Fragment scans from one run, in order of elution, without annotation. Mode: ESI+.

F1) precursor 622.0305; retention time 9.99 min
M/Z|int (%)
79.0397|3
188.9709|3
203.1775|3
204.1528|5
212.9098|5
212.9328|4
233.1643|4
237.1424|3
243.9398|3
247.2361|3
269.8979|3
271.9385|4
274.0923|3
289.9391|4
298.0840|3
307.0851|4
329.9726|4
349.9655|6
393.9786|5
413.9757|15
475.9333|4
475.9994|7
478.3250|3
497.0418|4
515.3167|4
532.4470|3
536.7124|3
558.0095|4
574.3546|3
615.3325|4
618.4048|5
618.8397|5
619.3692|21
620.3612|4
620.3973|4
622.0261|100

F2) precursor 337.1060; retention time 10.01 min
M/Z|int (%)
111.1198|17
114.0313|12
153.0889|11
167.0006|8
206.1080|5
233.8982|11
291.1939|8
303.2967|9
335.1223|6
335.2202|21
337.1081|100

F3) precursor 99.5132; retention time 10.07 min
M/Z|int (%)
79.0009|51
88.0088|41
89.0020|43
96.9940|43
97.0100|100
98.0091|97

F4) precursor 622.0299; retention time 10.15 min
M/Z|int (%)
152.9856|3
188.1090|3
189.0127|4
191.1641|3
210.9252|4
243.9523|4
244.9241|4
245.9361|5
250.2035|4
271.9277|3
289.8058|4
290.0142|4
290.9296|3
291.2272|5
291.9551|4
310.9454|4
329.9615|6
331.9580|11
332.9405|6
333.9433|4
351.9640|7
365.9702|4
393.4497|5
413.9858|4
454.2746|4
455.9903|3
476.0062|4
540.0087|10
574.3740|4
588.4365|5
593.4457|3
618.9287|5
619.3109|5
619.3651|19
620.3691|4
622.0296|100

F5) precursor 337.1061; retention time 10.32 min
M/Z|int (%)
131.0599|5
135.0003|7
151.0990|8
249.1455|9
335.1874|13
335.2164|6
337.1043|100

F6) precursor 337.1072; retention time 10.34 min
M/Z|int (%)
195.0828|7
198.1859|9
220.9065|14
229.1098|5
242.8784|11
254.8763|12
296.9825|8
335.2263|8
337.1047|100

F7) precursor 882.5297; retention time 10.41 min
M/Z|int (%)
100.0809|7
128.0671|7
131.0886|10
135.1200|7
145.1042|16
146.9802|9
147.1150|9
161.1352|13
184.0758|77
199.1482|9
203.1847|9
213.1598|7
269.2250|7
283.0160|23
305.9826|19
313.9240|8
339.2910|27
341.3053|30
385.2808|12
398.2725|12
455.0033|7
625.3441|12
625.5251|100
626.5206|47
627.5333|96
628.5385|17
695.4999|8
697.5251|94
698.5237|53
699.5344|8
729.0217|8
751.5255|8
878.4345|9
880.4832|10
880.5899|18
882.5213|86

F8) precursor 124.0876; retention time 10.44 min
M/Z|int (%)
123.0545|47
123.0766|6
123.0957|18
123.1217|8
124.0561|13
124.0869|100

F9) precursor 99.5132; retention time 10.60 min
M/Z|int (%)
88.0032|32
94.9464|26
97.0099|100

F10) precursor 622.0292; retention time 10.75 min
M/Z|int (%)
81.0623|5
130.0589|6
168.0031|5
183.1150|10
184.0733|4
228.9844|6
231.1576|6
243.9412|5
246.9207|10
267.9271|7
268.9867|4
282.2733|5
287.9424|4
288.9981|7
289.9466|9
309.9527|6
330.9605|6
331.9509|14
332.6642|4
340.3479|4
349.9612|5
359.0390|5
393.9757|5
413.9738|5
531.3276|4
540.0084|10
557.9528|5
558.0220|6
573.3812|5
603.5311|5
604.5897|7
619.3708|28
620.2690|5
620.3646|14
620.4923|9
622.0341|100

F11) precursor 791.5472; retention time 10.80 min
M/Z|int (%)
86.0978|1
87.0434|2
117.0931|1
125.0015|4
175.1362|1
184.0749|100
185.0798|6
186.0813|2
203.1297|1
265.2575|1
308.2946|1
354.2794|1
603.5347|4
604.5384|2
605.5554|10
606.5568|3
623.5059|1
624.5067|1
646.4883|3
647.4857|2
649.5209|15
650.5223|5
651.5358|3
655.5681|2
744.4626|1
745.4706|1
764.5225|2
765.5234|1
787.5112|9
787.6030|3
788.4234|1
788.5172|8
788.6175|52
789.5452|2
789.6236|29
791.5433|5

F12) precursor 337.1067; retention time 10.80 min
M/Z|int (%)
151.0770|8
179.0648|8
272.8386|6
282.1215|5
295.8277|9
319.2908|9
323.2675|7
335.2157|34
337.1051|100

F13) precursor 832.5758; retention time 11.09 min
M/Z|int (%)
86.0974|5
87.0457|32
131.0863|3
145.0878|5
146.9828|28
175.1391|3
184.0433|3
184.0745|100
185.0774|7
200.1248|10
203.1280|14
229.1441|8
233.1745|4
258.1689|11
261.1626|3
267.2684|3
270.0208|7
279.1833|4
283.9987|8
341.3137|5
354.2983|3
478.3304|4
551.5047|3
627.5218|3
649.5158|22
650.5294|11
651.5300|31
652.5376|17
653.5536|9
769.5023|3
773.5076|15
774.5056|11
829.5545|4
830.5491|4
830.5729|4
832.5863|59

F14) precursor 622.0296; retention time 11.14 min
M/Z|int (%)
202.1543|4
203.1315|3
229.9581|4
244.9378|5
245.9314|4
265.9438|6
269.9416|12
289.9348|4
290.9271|5
311.9722|4
332.9378|3
333.9442|5
343.1628|3
369.2179|7
370.9535|3
373.9556|4
496.0012|6
515.3105|5
532.3167|4
536.2234|4
540.0068|13
541.0325|6
543.9814|4
551.9713|4
560.0189|3
561.3063|4
573.3552|5
574.3561|4
601.8638|4
613.6304|5
617.7112|7
618.5289|3
619.3073|7
619.3615|59
620.3650|16
622.0273|100

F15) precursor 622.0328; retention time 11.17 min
M/Z|int (%)
117.0868|3
145.0018|3
169.1048|3
184.0781|3
186.9644|4
191.9628|3
212.9727|3
243.9359|5
248.0038|3
252.9344|5
287.9539|3
310.3238|5
316.9409|5
331.9567|6
339.3411|3
341.1002|3
349.9617|3
350.9576|4
351.9692|3
352.9400|4
357.2016|3
391.9800|3
455.9821|4
519.9891|3
527.3414|3
540.0158|7
556.4872|3
558.0095|8
559.0106|3
573.3470|3
604.3756|3
619.3105|5
619.3710|38
620.3500|11
620.3813|11
622.0333|100

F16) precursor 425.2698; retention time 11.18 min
M/Z|int (%)
95.0872|67
130.9992|67
155.0057|62
164.0087|60
175.0390|52
184.0739|35
189.0074|62
209.0626|58
258.0011|100
261.0825|70
293.1212|45
298.9515|77
306.9909|43
351.0060|83
351.1895|35
357.1899|58
362.0188|55
363.1791|45
368.2038|35
369.2013|32
380.2007|40
384.9127|58
387.0408|50
404.7591|55
405.2340|27
410.2165|58
413.0667|73
416.2717|40
418.2716|43
423.1752|52

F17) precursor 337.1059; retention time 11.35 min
M/Z|int (%)
136.0752|45
136.1224|52
169.9908|68
195.0666|58
249.1786|100
296.1801|58
321.1771|55
321.2462|48
335.1610|71
335.2098|61

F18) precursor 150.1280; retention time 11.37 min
M/Z|int (%)
109.0604|95
116.9594|66
120.0861|66
126.0193|100
132.0858|47
132.1021|74
133.0179|58
135.1086|68
136.0988|55

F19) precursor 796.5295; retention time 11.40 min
M/Z|int (%)
137.1076|7
146.0005|10
146.9836|9
164.0116|6
184.0768|72
185.0670|6
186.0783|8
203.1778|7
346.8143|6
487.2343|6
596.8557|6
623.5296|9
624.5023|10
651.5354|27
652.5393|26
653.5227|9
655.5052|14
655.5706|42
656.5040|8
656.5649|24
673.5099|8
734.5803|8
753.4313|10
753.4818|18
760.5917|13
769.5034|6
782.5680|7
792.5371|20
793.0293|21
793.4945|46
793.5533|11
793.9765|7
794.4991|17
794.5834|12
794.6226|7
796.5255|100

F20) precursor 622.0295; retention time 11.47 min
M/Z|int (%)
101.0960|16
118.0962|7
139.1397|7
172.0033|7
186.1310|10
212.9292|9
228.9142|11
262.0157|6
266.9240|6
273.0224|7
274.9457|8
289.9535|20
305.9565|7
310.3118|8
329.9642|9
331.9488|12
349.9640|12
350.9439|7
353.9466|7
415.9596|18
467.3049|6
475.3576|7
475.9991|14
477.9878|9
517.2961|7
524.3295|9
534.8052|7
540.0380|7
557.9364|7
573.3557|7
574.3615|7
619.3602|100
619.4046|20
619.4553|10
620.3693|26
622.0255|96

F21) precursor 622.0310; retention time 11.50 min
M/Z|int (%)
87.0446|4
175.1307|3
184.0720|4
189.0840|6
226.9651|5
229.9191|5
246.9221|7
247.9292|4
249.9594|3
269.9323|4
272.9399|3
304.9896|4
310.2906|6
327.3412|4
331.9609|3
336.9500|3
351.9567|3
393.9706|6
394.9853|4
414.9506|3
447.2987|3
447.8194|4
452.0910|3
505.3480|5
540.0008|5
558.0235|3
573.3619|3
574.3682|7
596.0148|3
601.3931|3
618.3884|3
619.3666|43
620.3121|4
620.3798|36
620.4840|3
622.0286|100

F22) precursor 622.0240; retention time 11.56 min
M/Z|int (%)
88.0480|7
116.0583|4
176.1333|5
186.9644|4
228.9305|5
242.2908|3
266.9099|4
285.9457|3
287.9537|4
290.0130|3
331.2236|4
331.9511|7
333.9475|4
348.9644|3
357.1911|4
371.2382|4
393.9430|4
394.2496|3
413.9640|7
457.2623|5
477.9894|5
508.3074|3
515.3179|5
527.3446|4
540.0068|7
545.3621|5
556.3525|4
573.3542|5
618.3923|4
618.4179|5
619.0750|4
619.3656|32
619.6131|3
620.3768|9
620.4951|3
622.0325|100

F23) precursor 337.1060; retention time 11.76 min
M/Z|int (%)
171.0371|12
212.1460|13
269.0031|11
269.2397|11
335.1773|17
335.2236|18
337.1044|100

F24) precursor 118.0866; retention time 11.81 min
M/Z|int (%)
76.9337|11
118.0866|100

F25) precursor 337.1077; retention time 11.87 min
M/Z|int (%)
123.8298|14
133.9717|11
146.1187|10
193.0536|8
198.1844|9
235.1734|6
257.9121|8
280.2956|9
283.2660|12
308.0251|5
331.8879|5
335.1843|5
335.2183|8
337.1043|100

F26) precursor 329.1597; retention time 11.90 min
M/Z|int (%)
124.0832|7
135.0072|7
145.9558|6
203.8744|6
219.9111|6
222.8679|6
225.1144|7
230.9003|10
237.8968|6
238.9493|5
252.9117|7
253.9064|7
262.8911|7
279.9041|8
281.8782|6
283.1396|10
286.8806|13
288.1314|7
304.9943|8
310.1817|4
318.7993|11
327.3170|6
329.1588|100

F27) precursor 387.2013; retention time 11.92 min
M/Z|int (%)
156.8728|12
242.8345|7
275.1141|13
278.0951|4
310.1820|9
341.1958|17
343.2196|6
369.1992|6
385.2051|12
385.2570|62
387.2027|100

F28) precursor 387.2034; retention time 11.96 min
M/Z|int (%)
137.9734|7
158.8409|11
241.1088|8
252.8876|6
341.1971|6
342.1956|13
360.1593|10
369.2199|9
385.2066|11
385.2516|25
385.2998|20
387.2007|100

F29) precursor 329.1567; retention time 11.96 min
M/Z|int (%)
87.0455|14
90.9766|10
158.9671|11
187.0740|9
194.8639|10
214.8566|14
217.8757|9
223.8640|9
234.9057|13
234.9435|12
240.8782|14
244.8944|11
245.1583|12
250.9866|5
258.8871|8
263.8534|6
263.8927|21
269.1192|10
282.8882|11
286.3066|7
293.2843|7
326.3755|10
327.2571|7
329.1545|100

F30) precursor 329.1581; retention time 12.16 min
M/Z|int (%)
191.0520|6
217.8857|7
230.8922|6
235.8915|5
237.9145|6
239.8825|12
240.8731|6
251.9189|6
253.8860|8
261.9003|6
262.8802|6
263.8954|10
264.8901|7
281.8895|7
282.8412|11
283.1550|7
286.9969|16
309.2296|10
327.1810|10
327.2489|12
329.1563|100

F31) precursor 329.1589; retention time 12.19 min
M/Z|int (%)
90.9796|16
109.1045|8
137.0785|11
155.0738|15
162.9064|6
180.9123|10
188.0482|7
211.0542|8
211.8811|16
212.8812|10
235.8917|12
237.8924|15
240.8757|12
245.8796|6
258.8878|12
261.8955|10
263.8885|22
264.8934|10
265.8768|5
281.9059|5
283.1497|9
283.8948|6
286.9098|7
327.1808|7
327.2510|7
329.1585|100

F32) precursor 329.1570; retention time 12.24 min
M/Z|int (%)
90.9749|7
109.0985|6
158.9623|8
214.8891|6
215.8848|5
217.8871|9
220.0148|11
221.2064|5
227.1282|7
229.8943|6
233.8977|8
244.1568|6
244.8879|4
245.8808|11
247.8858|6
258.8923|6
263.8902|30
267.8748|5
272.2959|4
281.9019|11
282.2740|7
282.9023|7
283.1515|5
288.8897|9
296.1861|10
304.9933|5
322.2604|9
327.1095|7
327.2500|7
329.1588|100

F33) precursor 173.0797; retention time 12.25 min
M/Z|int (%)
130.0288|13
130.1263|9
173.0814|100

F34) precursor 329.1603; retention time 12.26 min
M/Z|int (%)
134.0194|6
158.9659|9
203.0864|11
212.8774|6
222.8624|6
223.0012|8
226.2210|7
229.8986|17
231.8696|8
241.8801|7
245.8845|7
248.8658|6
263.8871|33
264.8839|5
280.9077|6
282.2862|7
283.1473|15
284.1636|15
286.2805|14
289.1355|7
305.9816|7
310.3162|12
327.2515|8
329.1603|100

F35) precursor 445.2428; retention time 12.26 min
M/Z|int (%)
79.0532|4
117.0664|4
167.0538|4
181.0878|5
253.1237|5
269.0981|4
341.1936|4
341.3333|6
343.1719|3
354.1974|3
361.1632|5
361.1959|2
399.2487|8
443.0669|6
443.3300|22
445.2409|100

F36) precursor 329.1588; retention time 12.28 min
M/Z|int (%)
90.9753|9
115.9702|7
117.9582|8
118.9689|5
124.0802|7
133.9769|8
141.0430|4
158.9689|6
162.9816|11
191.0917|8
196.8938|10
204.2595|8
209.7639|6
210.8921|8
212.8922|8
222.8985|4
233.8616|8
237.8906|9
260.8874|4
262.8945|5
263.8646|5
263.8907|13
264.8758|6
269.1353|7
280.9054|10
281.8746|8
281.9051|8
283.1534|11
286.3250|6
286.9010|8
308.9008|7
310.2610|11
310.3124|6
322.0177|4
327.1424|11
329.1594|100

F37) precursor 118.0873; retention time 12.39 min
M/Z|int (%)
116.9703|8
117.9790|4
118.0862|100
118.1172|7

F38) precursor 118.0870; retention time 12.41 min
M/Z|int (%)
116.9744|21
117.9608|3
117.9801|6
118.0884|100
118.1294|4

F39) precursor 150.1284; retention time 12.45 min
M/Z|int (%)
80.9507|6
82.9476|7
133.0299|3
150.1289|100

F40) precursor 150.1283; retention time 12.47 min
M/Z|int (%)
82.9446|6
104.0512|4
105.9647|5
108.0612|6
110.9126|6
121.0929|4
132.1013|6
133.0384|8
134.1064|9
135.1017|5
150.1306|100

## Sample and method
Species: Mus musculus
Instrument: maXis
Material: fetal brain
Treatment: poly I:C, no Streptococcus
Project: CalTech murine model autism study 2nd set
